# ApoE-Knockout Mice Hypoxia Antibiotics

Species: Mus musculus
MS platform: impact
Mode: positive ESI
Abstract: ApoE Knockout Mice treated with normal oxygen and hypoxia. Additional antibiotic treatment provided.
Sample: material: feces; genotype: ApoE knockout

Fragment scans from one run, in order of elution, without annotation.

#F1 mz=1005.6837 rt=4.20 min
strong (>30%): 184.0729 524.3697 525.3717
medium (5-30%): 104.1055 185.0773 341.3061 482.3246 487.2774 506.3590 526.3741 546.3516
weak (<5%): 258.1074 313.2693 522.3547

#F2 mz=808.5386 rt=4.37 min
strong (>30%): 184.0742 487.2789 546.3519
medium (5-30%): 86.0930 104.1064 105.1100 141.0174 146.9807 147.0058 148.0579 168.0693 185.0785 201.1652 240.0236 289.2322 341.3002 342.3034 443.2420 488.2819 489.2872 524.3623 546.2778 547.3560 605.5641 623.4928 625.5181 627.5219 749.5132 751.5527
weak (<5%): 121.1000 203.1415 240.1192 492.3227 544.6509 545.4691 806.5220

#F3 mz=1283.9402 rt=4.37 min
strong (>30%): 184.0733 524.3691
medium (5-30%): 104.1060 525.3712 546.3513 758.5691 759.5781 760.5867 761.5861 1283.9512
weak (<5%): 185.0774 524.2802 1281.9301

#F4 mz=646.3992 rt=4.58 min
strong (>30%): 469.3642 470.3691
medium (5-30%): 199.0199 471.3696 646.3953

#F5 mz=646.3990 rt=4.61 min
strong (>30%): 469.3638 470.3668
medium (5-30%): 199.0198 471.3715 646.4023
weak (<5%): 165.0887

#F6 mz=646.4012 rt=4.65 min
strong (>30%): 469.3641 470.3672
medium (5-30%): 199.0204 471.3690 646.3991
weak (<5%): 167.0978 468.3414 627.3842

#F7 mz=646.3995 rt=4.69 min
strong (>30%): 469.3641 470.3669
medium (5-30%): 199.0193 471.3701 627.3980 646.3975
weak (<5%): 159.0935 181.0141 184.0724 217.0301 451.3342 468.3495

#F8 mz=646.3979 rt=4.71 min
strong (>30%): 469.3638 470.3678
medium (5-30%): 184.0736 199.0215 471.3650 646.3956
weak (<5%): 127.0921 137.0981 165.0904 166.0898 200.0171 267.1913 451.3490 468.3648

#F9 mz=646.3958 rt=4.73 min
strong (>30%): 469.3629
medium (5-30%): 184.0719 199.0173 451.3652 470.3665 471.3693 646.4000
weak (<5%): 124.9964 165.0926 174.0936 191.1037 200.0258 206.1267 259.1701 304.9057 470.4993 531.2657 627.3657

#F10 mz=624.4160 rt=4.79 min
strong (>30%): 165.0903 622.0277
medium (5-30%): 166.0926 477.9908 540.0051
weak (<5%): 331.9539 393.9700 413.9769 415.9706 455.9836 475.9925 541.0061 558.0142

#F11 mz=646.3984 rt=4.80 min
strong (>30%): 469.3639 470.3658
medium (5-30%): 155.0838 162.9964 184.0713 197.1520 199.0205 333.2017 468.3602 471.3715 473.3155 646.4008
weak (<5%): 131.1598 135.1178 137.1004 159.0821 162.2017 166.0693 166.9378 167.0940 181.0913 187.1087 201.1279 208.2248 217.0158 255.1115 257.1991 264.2631 275.2093 282.2717 308.0957 326.2411 373.2029 466.3317 472.3528 549.3172

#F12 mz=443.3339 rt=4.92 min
strong (>30%): 443.3351
medium (5-30%): 133.1010 165.0915
weak (<5%): 86.0927 110.0855 149.1358 165.0548 165.1673 173.0129 175.1099 203.1775 231.2025 247.1657 260.1073 334.3407 348.2052 367.1683 381.3192 441.2721

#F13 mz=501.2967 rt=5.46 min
strong (>30%): 501.2980
medium (5-30%): 67.9287 152.1026 173.0520 179.1568 183.0744 206.1434 443.2148 445.2465 469.1742
weak (<5%): 208.0665

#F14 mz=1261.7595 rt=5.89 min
strong (>30%): 186.0756 204.0867 366.1384
medium (5-30%): 138.0541 168.0656 187.0784 367.1436
weak (<5%): 126.0555 144.0637 205.0905 572.5231

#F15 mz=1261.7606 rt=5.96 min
strong (>30%): 186.0771 204.0866 366.1382
medium (5-30%): 138.0547 144.0659 168.0661 187.0811 205.0894 367.1398 572.5205
weak (<5%): 126.0536 184.0729 282.2792 554.5153 573.5194

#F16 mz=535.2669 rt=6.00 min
strong (>30%): 535.2698
medium (5-30%): 476.2580
weak (<5%): 121.1022 163.0753 211.0274 282.2745 283.2326 284.2886 303.1773 306.1973 389.9809 414.2578 428.2263 434.2473 438.2693 439.2997 447.2224 462.2369 463.2892 464.2883 477.2339 492.2496 493.2570 507.2734 509.3189 520.2497 524.2073 530.0916

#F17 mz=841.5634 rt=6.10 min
strong (>30%): 841.5632
medium (5-30%): 129.1235 146.9822 183.1375 184.0749 185.0732 223.1304 241.1401 325.1631 423.2727 424.2569 441.2815 623.4072 641.4278 782.5607 839.5524
weak (<5%): 86.0982 98.9809 125.0900 137.1355 165.1276 173.1255 201.1462 263.2351 367.2476 441.2362 442.2880 473.3116 567.3578 623.3615 623.4655 642.3260 642.4224 725.4323 782.4990 783.5747

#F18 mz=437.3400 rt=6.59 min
strong (>30%): 437.3394
medium (5-30%): 119.0880 124.1231 135.1142 153.0528 154.0585 155.0121 182.1085 190.1141 363.1662
weak (<5%): 435.3034

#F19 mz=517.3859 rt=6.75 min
strong (>30%): 517.3824
medium (5-30%): 137.0633 144.0965 159.1150 243.1369 253.0644 515.3532

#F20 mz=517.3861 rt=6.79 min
strong (>30%): 517.3864
medium (5-30%): 117.0734 123.0822 156.0701 173.0392 212.1456 216.1233 430.7028 443.2363 485.3578 499.2044 515.3640
weak (<5%): 459.2206 499.3735 515.4111

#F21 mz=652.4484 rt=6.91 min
strong (>30%): 218.1535 435.2978 436.3043
medium (5-30%): 148.0771 162.0951 184.0741 191.1756 197.1491 198.1038 219.1568 252.2679 264.2707 264.8454 284.2883 376.2339 395.2758 400.8899 433.8528 634.6457 636.4066 637.4180
weak (<5%): 155.1061 178.1218 207.0936 222.1600 265.2755 266.2871 298.1953 317.2450 436.3824 437.3083

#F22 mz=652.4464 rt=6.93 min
strong (>30%): 218.1534 435.3007 436.3021
medium (5-30%): 178.1194 202.1199 219.1572 264.2711 282.2793 437.3063 636.4189
weak (<5%): 121.1043 144.9366 148.0821 149.0019 155.0764 165.0700 176.0989 181.0859 184.0749 188.1161 189.1158 190.1132 204.1388 255.2245 265.2751 282.3143 283.2803 285.2933 286.2898 298.2190 299.2126 330.3507 331.2091 341.1841 459.2334 515.3225

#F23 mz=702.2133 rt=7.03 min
strong (>30%): 184.0730 223.0631 225.0431 299.0623 355.0702 357.0664 359.0283
medium (5-30%): 125.0000 167.0537 224.0640 226.0426 239.0932 250.2512 266.9973 268.9804 281.0502 285.0082 286.0098 286.9991 297.0820 300.0617 301.0602 303.0190 341.0201 356.0694 360.0274 361.0247 371.1014 372.1011 373.0825 374.0775 406.2376 429.0838 430.0867 431.0806 700.4987

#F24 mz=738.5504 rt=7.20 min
strong (>30%): 184.0742 738.5454
medium (5-30%): 107.0747 120.9642 146.9782 158.1042 175.1358 182.0303 185.0751 199.1176 213.1649 264.2766 283.2561 291.2033 292.2918 301.2901 320.3301 389.2736 429.3482 504.7993 551.4949 554.5154 576.5166 626.1281 735.4846 736.5443 736.6748
weak (<5%): 310.3108 555.5146 736.5010

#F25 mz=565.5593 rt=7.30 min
strong (>30%): 264.2705 282.2801 310.3071
medium (5-30%): 74.0396 95.0892 107.0850 162.0928 224.0849 252.2701 262.2487 265.2704 266.2758 267.2665 268.2701 280.3106 281.2932 283.2809 284.2879 292.2475 292.3074 298.2851 299.3022 300.2956 301.2917 311.3174 562.5016
weak (<5%): 293.3041 327.3413 565.5562

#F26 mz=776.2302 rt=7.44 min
strong (>30%): 184.0733 299.0616 355.0686 359.0289
medium (5-30%): 117.0906 137.8267 165.0901 167.0567 223.0597 224.0650 225.0472 281.0505 282.0507 285.0080 286.0067 297.0779 298.0851 300.0633 301.0589 303.0149 326.9503 339.1938 341.0175 356.0709 357.0727 360.0340 361.0289 371.0946 372.0959 373.0845 375.0668 415.0390 429.0855 430.0891 431.0910 721.3887

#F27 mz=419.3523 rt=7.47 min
strong (>30%): 153.0535
medium (5-30%): 111.0405 125.0390 125.0560 126.0654 141.0341 153.1731 154.0573 167.0694 172.1326 176.1495 210.1723 375.1656 419.3463
weak (<5%): 417.2636

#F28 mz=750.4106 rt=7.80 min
strong (>30%): 184.0734 709.3798 710.3861
medium (5-30%): 201.1481 226.2272 337.1939 496.2539 693.4138 695.3677 708.5663 709.2744 711.3867 712.3856 728.4170 747.2131 747.5715 748.5443
weak (<5%): 165.0754 709.2115 711.2910

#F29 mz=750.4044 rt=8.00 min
strong (>30%): 184.0728 709.3762 711.3796
medium (5-30%): 124.9988 125.1190 146.9830 148.1185 163.1186 174.9514 185.0778 186.0787 710.3071 710.3790 712.3757 748.5475
weak (<5%): 100.1174 120.9686 139.0732 161.1250 167.0357 183.9053 183.9674 184.0079 184.1133 233.1900 266.2796 380.2155 388.9632 439.2205 479.3178 487.3293 548.4803 693.4463 711.1939 747.9705 748.6661
